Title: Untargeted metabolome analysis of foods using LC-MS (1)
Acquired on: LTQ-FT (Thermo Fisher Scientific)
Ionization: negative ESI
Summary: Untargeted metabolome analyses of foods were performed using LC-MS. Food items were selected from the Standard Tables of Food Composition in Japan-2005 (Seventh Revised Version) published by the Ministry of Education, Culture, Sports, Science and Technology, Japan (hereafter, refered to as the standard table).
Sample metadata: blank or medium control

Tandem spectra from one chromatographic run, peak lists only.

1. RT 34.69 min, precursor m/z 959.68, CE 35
# mass/charge  Intensity
913.44  100
737.09  61
842.38  18
959.63  15
882.90  10
795.86  9

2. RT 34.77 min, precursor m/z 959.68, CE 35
# mass/charge  Intensity
869.23  100
950.06  73
941.93  73
920.77  23
913.73  23
832.53  16
923.11  16

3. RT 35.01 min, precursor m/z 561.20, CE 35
# mass/charge  Intensity
520.97  100
514.78  85
220.00  64
542.77  41
537.79  40
517.87  36
498.91  35
497.80  33
488.17  32
519.36  32
545.63  31
287.13  28
517.00  27
473.61  22
492.88  22
560.96  21
468.97  20
489.03  17
531.67  17
515.40  4
438.98  4
487.10  3

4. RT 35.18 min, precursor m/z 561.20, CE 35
# mass/charge  Intensity
514.74  100
542.86  99
543.74  57
487.23  41
497.89  40
516.70  34
561.04  32
552.00  27
546.28  25
477.69  19
503.10  17
479.63  16
496.84  15
486.51  13
488.12  13
472.69  12
447.22  11
532.35  9
351.75  7
515.77  7
285.11  6
538.38  5

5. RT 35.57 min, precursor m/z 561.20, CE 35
# mass/charge  Intensity
542.91  100
516.76  78
538.39  47
515.00  46
517.89  31
515.72  23
497.32  22
531.59  21
371.25  13
486.81  12
504.06  11
462.88  10
434.92  9

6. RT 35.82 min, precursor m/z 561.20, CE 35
# mass/charge  Intensity
542.88  100
515.16  82
531.20  63
543.80  61
551.24  55
494.95  50
515.82  32
499.69  30
524.80  26
219.19  19
465.98  17
517.94  17
507.24  15
473.01  14
542.07  11
475.69  7

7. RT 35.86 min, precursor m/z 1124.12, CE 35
# mass/charge  Intensity
1070.28  100
1105.78  79
1087.77  50
1020.67  45

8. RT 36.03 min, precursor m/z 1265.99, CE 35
# mass/charge  Intensity
1106.11  100
1006.08  73

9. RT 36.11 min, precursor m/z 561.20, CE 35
# mass/charge  Intensity
516.97  100
542.82  98
534.17  78
514.80  68
423.55  45
552.38  36
538.89  31
488.55  28
531.12  27
502.72  25
403.26  22
515.75  19
301.23  16
546.60  9
460.36  7

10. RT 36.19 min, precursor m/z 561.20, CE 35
# mass/charge  Intensity
542.83  100
514.88  72
538.50  43
516.87  27
543.57  22
486.89  22
403.07  17
544.22  14
448.84  14
525.18  8
552.95  8
502.73  6
513.61  6
541.15  5

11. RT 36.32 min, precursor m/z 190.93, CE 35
# mass/charge  Intensity
146.87  100
173.01  16

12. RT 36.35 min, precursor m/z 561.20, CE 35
# mass/charge  Intensity
514.95  100
543.59  94
528.56  56
516.97  50
470.75  45
475.43  43
414.92  38
516.05  31
542.91  26
545.62  26
552.70  26
526.86  26
504.84  22
403.36  20
517.83  17
519.09  14
537.59  13
522.95  10

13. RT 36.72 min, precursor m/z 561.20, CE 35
# mass/charge  Intensity
514.87  100
516.38  72
543.26  43
513.75  25
517.04  20
267.18  15
538.14  13
487.98  12
452.30  11
416.98  10
544.13  10
485.51  9
499.01  9
517.74  9
552.41  9
528.88  8
494.09  8
524.70  8
407.26  8
560.88  7
289.10  6
304.97  5

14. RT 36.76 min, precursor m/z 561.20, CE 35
# mass/charge  Intensity
543.07  100
514.96  80
543.79  36
552.88  31
541.98  30
516.03  17
556.74  12
464.80  12
289.38  12
538.08  12
513.49  10
537.41  10
506.39  9
497.03  7
261.29  7
310.83  6
472.51  6
491.59  4
529.09  4
492.92  4

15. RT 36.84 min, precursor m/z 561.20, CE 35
# mass/charge  Intensity
543.05  100
514.65  30
537.66  26
543.95  22
540.84  21
515.84  20
526.02  19
489.08  17
552.15  15
471.58  13
532.81  11
533.69  6
504.70  5
524.96  5
497.06  5
518.01  4
507.22  4
418.07  3

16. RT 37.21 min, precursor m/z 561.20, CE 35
# mass/charge  Intensity
542.51  100
537.49  53
515.85  36
514.91  31
543.12  25
532.99  21
318.05  18
498.82  15
517.05  13
501.09  11
482.99  8
470.62  8
497.89  8
315.89  7
257.11  7
560.87  7
492.78  6
545.21  5
189.57  4
171.95  4

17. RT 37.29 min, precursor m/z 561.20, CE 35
# mass/charge  Intensity
552.52  100
542.88  41
514.48  34
515.86  26
475.50  22
560.83  18
538.12  18
495.88  17
515.10  15
538.88  14
517.06  11
525.12  9
477.00  8
531.28  5
537.35  5
317.09  5
462.86  4
500.03  4
544.27  4
534.41  4
279.13  4
486.56  3

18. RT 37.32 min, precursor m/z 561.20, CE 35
# mass/charge  Intensity
514.82  100
542.54  69
543.17  26
538.56  25
487.12  23
499.51  21
515.94  17
513.34  16
295.04  15
543.91  11
384.81  10
551.97  10
501.11  10
187.82  9
553.00  9
472.87  8
503.18  6
526.05  6
432.46  5
338.69  4
498.73  4
540.41  3

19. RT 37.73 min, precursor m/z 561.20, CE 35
# mass/charge  Intensity
515.04  100
543.20  37
515.79  29
551.82  27
486.97  19
464.88  18
542.21  13
503.23  12
477.12  12
473.09  12
238.48  10
498.02  8
412.60  7
543.82  7
473.93  6
529.96  5
435.31  4

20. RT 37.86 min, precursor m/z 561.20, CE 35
# mass/charge  Intensity
514.81  100
543.04  92
538.83  84
493.86  62
543.98  50
513.19  39
486.85  38
519.72  30
517.88  24
460.97  23
504.92  16
506.27  14
388.26  13
515.62  11
517.04  11
465.12  10
532.32  9
328.85  7
289.11  7
256.42  7
499.25  7

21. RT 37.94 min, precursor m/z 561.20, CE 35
# mass/charge  Intensity
537.94  100
558.75  45
544.31  43
543.10  38
528.43  33
553.05  24
515.17  18
526.34  17
504.95  16
551.29  16
499.02  15
462.97  12
546.09  9
502.16  8
472.80  8
530.79  7
441.47  6
541.48  4
540.52  4
497.18  4
516.89  2

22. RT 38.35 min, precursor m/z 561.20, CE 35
# mass/charge  Intensity
539.39  100
514.96  100
537.67  46
542.77  39
515.82  37
492.89  28
517.50  21
389.48  17
468.85  16
464.50  12
430.32  6
370.96  6
242.82  5
543.93  4
503.02  4
521.16  3

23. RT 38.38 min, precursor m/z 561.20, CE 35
# mass/charge  Intensity
498.23  100
514.61  95
517.34  94
538.00  81
494.88  69
542.98  65
475.71  51
492.06  50
305.15  46
515.93  45
397.06  36
551.65  34
473.40  32
523.93  23
432.95  21
535.39  18
552.77  17
528.41  16
543.79  16
499.51  15
438.49  13
545.73  12

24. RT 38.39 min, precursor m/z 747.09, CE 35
# mass/charge  Intensity
728.95  100
700.63  23
711.40  19
718.25  10
650.86  9
665.63  9
725.50  8
671.86  6
683.07  5
209.12  4

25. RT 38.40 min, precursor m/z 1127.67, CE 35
# mass/charge  Intensity
1103.96  100

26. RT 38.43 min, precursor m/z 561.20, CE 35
# mass/charge  Intensity
542.92  100
537.97  60
515.24  49
514.44  25
288.95  23
517.63  22
498.15  22
525.85  18
493.36  16
516.76  14
558.80  13
461.49  9
524.84  8
472.97  7
434.82  7
446.87  7

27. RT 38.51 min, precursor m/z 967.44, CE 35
# mass/charge  Intensity
943.65  100
949.74  78
917.54  50
921.74  50
807.02  38
909.14  34

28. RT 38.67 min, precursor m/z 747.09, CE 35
# mass/charge  Intensity
728.67  100
723.38  49
703.35  31
701.49  20
717.73  16
678.98  9
700.58  5
646.48  5

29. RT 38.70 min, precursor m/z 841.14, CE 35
# mass/charge  Intensity
822.56  100
841.00  89
795.19  74
794.13  29
737.95  25
592.98  19
537.08  17

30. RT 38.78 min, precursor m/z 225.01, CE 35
# mass/charge  Intensity
209.05  100
207.03  52
181.06  2

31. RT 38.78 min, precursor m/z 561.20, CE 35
# mass/charge  Intensity
542.83  100
544.05  61
505.88  43
470.01  42
492.96  41
514.94  40
515.90  38
518.05  30
533.19  29
445.15  29
489.26  26
416.35  25
538.79  21
551.44  18
530.08  14
504.10  14
357.00  11
534.27  8
516.75  6
443.10  5
265.23  4

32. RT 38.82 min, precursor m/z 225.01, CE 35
# mass/charge  Intensity
209.03  100
207.09  33
211.11  3

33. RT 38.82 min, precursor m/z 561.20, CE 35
# mass/charge  Intensity
542.97  100
517.48  63
551.64  32
515.07  25
538.54  25
560.86  15
475.14  14
528.93  14
540.82  9
451.01  8
447.35  7
501.20  7
525.13  6
515.91  6
407.11  3

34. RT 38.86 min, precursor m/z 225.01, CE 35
# mass/charge  Intensity
209.00  100
207.04  45

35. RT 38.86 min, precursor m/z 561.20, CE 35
# mass/charge  Intensity
514.89  100
552.54  67
542.96  55
539.02  43
537.61  39
517.17  21
531.00  20
503.81  19
412.55  17
166.99  17
543.77  16
515.76  16
524.31  14
475.52  12
525.02  12
488.21  12
291.29  11
494.13  9
533.63  9
297.14  8
337.00  8
516.49  6

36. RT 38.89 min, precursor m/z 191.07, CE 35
# mass/charge  Intensity
173.01  100
146.95  11

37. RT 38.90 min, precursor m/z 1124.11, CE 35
# mass/charge  Intensity
887.21  100
1098.57  65
1105.61  47
1079.77  18

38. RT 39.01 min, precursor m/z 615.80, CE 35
# mass/charge  Intensity
569.05  100
597.58  80
570.08  38
518.98  28
600.61  23
596.87  22
344.14  22
560.95  21
592.49  19
579.50  19
216.16  18
553.62  18
524.13  17
595.33  15
573.13  14
525.80  13
551.24  10
583.97  9
528.33  8
312.05  8
447.48  8
587.07  6

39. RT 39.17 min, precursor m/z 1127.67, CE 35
# mass/charge  Intensity
963.99  100
870.75  66
1082.20  58

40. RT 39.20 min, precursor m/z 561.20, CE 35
# mass/charge  Intensity
514.72  100
560.84  52
516.81  38
424.86  31
537.90  31
314.92  20
515.66  15
347.52  15
471.19  13
534.24  13
498.89  11
496.80  10
446.10  9
433.97  8
543.09  8
552.21  8
507.10  7
489.80  7
439.13  6
360.24  6
440.75  5
543.93  5

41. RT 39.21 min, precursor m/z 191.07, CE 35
# mass/charge  Intensity
172.98  100
146.90  9

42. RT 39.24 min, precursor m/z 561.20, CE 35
# mass/charge  Intensity
543.18  100
520.02  86
484.53  60
515.19  59
528.70  49
492.97  38
538.98  34
516.09  32
546.36  31
522.03  28
420.82  25
518.64  24
333.29  19
490.91  18
487.05  14
414.95  14
543.82  13
507.16  13
532.64  11
415.65  10
529.41  9
431.42  7

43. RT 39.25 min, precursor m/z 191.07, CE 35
# mass/charge  Intensity
173.00  100
146.93  11

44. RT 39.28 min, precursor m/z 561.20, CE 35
# mass/charge  Intensity
542.84  100
543.81  51
545.80  49
515.01  49
437.04  39
552.34  28
521.32  20
538.64  18
517.83  17
502.94  15
486.96  12
499.41  11
470.20  11
493.10  11
341.19  8
530.92  8
459.14  7
506.06  6

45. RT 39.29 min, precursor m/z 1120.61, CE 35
# mass/charge  Intensity
1074.40  100
1076.13  93
992.55  35
1027.77  30
1102.50  20

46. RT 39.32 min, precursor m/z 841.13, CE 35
# mass/charge  Intensity
763.89  100
797.87  91
832.06  79
748.62  55
769.03  42
632.49  41
822.40  35
833.29  28
825.51  22
679.39  21
739.69  20
804.02  19
795.17  17
820.31  13
704.75  10

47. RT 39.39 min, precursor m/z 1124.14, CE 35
# mass/charge  Intensity
1086.59  100
1122.39  45
1115.41  13
1077.48  8

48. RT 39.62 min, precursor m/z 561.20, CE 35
# mass/charge  Intensity
543.02  100
552.01  63
514.90  41
543.86  32
202.93  28
521.34  22
469.14  20
552.97  19
503.46  17
560.81  17
446.82  12
473.24  11
477.15  7
505.66  7
524.98  6
492.70  3

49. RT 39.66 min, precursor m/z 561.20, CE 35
# mass/charge  Intensity
514.89  100
537.27  51
543.15  28
552.05  27
513.06  24
515.94  22
506.10  19
516.86  16
399.31  11
343.73  11
435.03  8
496.57  7
469.96  6
463.03  6
385.06  5
532.72  4
520.36  3
543.90  3
445.31  3
538.18  3

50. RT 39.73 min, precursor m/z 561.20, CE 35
# mass/charge  Intensity
543.06  100
542.43  79
496.41  58
551.81  49
515.20  48
517.71  39
435.29  29
277.17  23
465.30  21
388.10  20
312.65  20
472.25  19
552.56  19
524.66  18
431.53  17
247.42  15
545.79  13
470.72  12
357.15  12
543.91  11
461.94  9
487.01  7

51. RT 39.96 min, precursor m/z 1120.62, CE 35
# mass/charge  Intensity
1102.83  100

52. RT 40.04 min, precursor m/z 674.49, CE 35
# mass/charge  Intensity
655.54  100
664.96  84
674.88  47
656.47  43
600.79  35
657.32  31
643.31  28
654.37  27
549.31  19
605.89  19
329.11  17
630.11  16
667.17  15
629.00  14
645.05  14
589.78  11
631.87  11
584.04  10
510.81  10
599.65  7
639.10  6

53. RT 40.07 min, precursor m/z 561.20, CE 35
# mass/charge  Intensity
514.49  100
516.84  81
542.97  63
551.29  42
457.00  41
551.98  37
470.27  34
477.06  28
515.46  26
391.13  22
380.99  21
256.38  19
475.82  14
438.62  14
486.57  13
477.96  13
415.02  10
543.63  8
518.85  8
524.91  7
532.48  7
533.59  6

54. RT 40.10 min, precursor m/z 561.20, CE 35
# mass/charge  Intensity
542.89  100
514.89  43
542.09  36
552.12  31
515.49  27
415.04  21
548.98  15
476.63  8
419.71  8
370.57  8
469.89  8
538.56  7
543.54  7
510.49  6
516.41  5
203.23  5
547.09  3
532.21  3

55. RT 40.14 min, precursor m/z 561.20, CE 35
# mass/charge  Intensity
514.98  100
508.60  38
542.74  36
487.66  14
546.92  14
407.11  11
537.71  10
516.15  9
496.74  9
499.34  8
472.56  6
516.87  5

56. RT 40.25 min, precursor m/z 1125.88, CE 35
# mass/charge  Intensity
1107.65  100

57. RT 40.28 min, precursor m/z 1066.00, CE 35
# mass/charge  Intensity
906.10  100
1056.87  17
922.62  8
806.24  6
1034.64  4

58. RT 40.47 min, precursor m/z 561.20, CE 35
# mass/charge  Intensity
514.84  100
551.71  35
542.87  27
401.26  17
487.91  15
529.03  14
517.99  13
527.93  11
552.78  10
480.43  10
532.84  9
524.89  8
497.18  8
536.05  6
517.24  6
437.44  5
345.04  5
351.07  4
322.42  4
520.90  4
431.03  4
523.20  3

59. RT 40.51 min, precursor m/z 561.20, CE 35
# mass/charge  Intensity
514.80  100
542.79  47
516.87  38
538.96  35
529.05  17
471.92  16
540.88  15
515.71  13
538.04  11
500.38  7
463.91  7
416.42  5
533.94  5
466.07  4
476.02  4
517.63  4
544.73  4
543.51  3
456.69  3
499.01  3
537.43  3
506.76  3

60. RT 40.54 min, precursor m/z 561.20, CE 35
# mass/charge  Intensity
514.98  100
542.11  87
542.77  61
560.84  44
498.37  34
517.60  33
543.83  32
481.74  31
513.44  27
516.50  23
489.02  22
417.04  21
539.83  21
411.12  20
551.77  14
457.21  13
526.37  13
475.94  11
346.18  9
492.89  8
524.36  8
464.89  6

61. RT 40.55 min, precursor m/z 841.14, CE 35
# mass/charge  Intensity
818.88  100
823.06  66
794.85  39
482.92  27
826.69  25
342.18  14
753.41  9
758.69  8
802.83  5

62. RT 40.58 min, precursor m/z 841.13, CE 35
# mass/charge  Intensity
821.88  100
813.84  87
797.31  69
796.47  60
823.85  39
566.26  34
641.01  30
826.57  26
793.94  25
812.64  20
726.05  18
694.52  16
519.42  8
666.92  8

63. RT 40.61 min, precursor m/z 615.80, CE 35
# mass/charge  Intensity
598.03  100
473.28  54
615.81  51
527.98  44
323.97  39
552.68  31
604.55  31
541.51  30
569.93  25
555.03  24
487.70  21
587.82  20
353.99  19
554.11  19
569.03  18
608.86  18
525.89  13
201.01  12
586.10  12
559.06  6
602.08  5
